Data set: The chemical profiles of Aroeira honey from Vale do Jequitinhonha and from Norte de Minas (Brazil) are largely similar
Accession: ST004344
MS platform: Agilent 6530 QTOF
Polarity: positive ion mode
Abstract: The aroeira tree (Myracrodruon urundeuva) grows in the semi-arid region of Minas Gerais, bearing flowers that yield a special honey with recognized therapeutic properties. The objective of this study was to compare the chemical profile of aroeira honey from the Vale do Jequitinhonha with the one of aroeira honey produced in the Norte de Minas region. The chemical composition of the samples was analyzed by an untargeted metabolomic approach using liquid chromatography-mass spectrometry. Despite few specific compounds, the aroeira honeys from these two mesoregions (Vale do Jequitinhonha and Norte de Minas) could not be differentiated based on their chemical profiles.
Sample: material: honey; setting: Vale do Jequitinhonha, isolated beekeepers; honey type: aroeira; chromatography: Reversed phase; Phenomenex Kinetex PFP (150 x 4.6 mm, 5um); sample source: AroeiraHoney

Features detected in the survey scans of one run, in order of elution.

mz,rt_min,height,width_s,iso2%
209.113,12.10,1.1e3,4,-
158.002,12.10,9.9e2,5,-
307.189,12.10,9.1e2,5,-
173.078,12.10,9.0e2,7,-
241.942,12.11,1.7e3,5,-
414.265,12.11,9.4e2,4,-
245.164,12.11,8.6e2,3,-
280.162,12.12,2.5e3,5,-
171.100,12.12,2.2e3,7,-
141.090,12.12,1.6e3,3,-
371.313,12.12,1.2e3,6,-
114.066,12.12,1.2e3,8,-
157.086,12.12,1.2e3,5,-
145.955,12.12,1.1e3,6,-
169.085,12.12,8.9e2,5,-
369.061,12.12,8.4e2,4,-
329.169,12.12,2.0e3,4,-
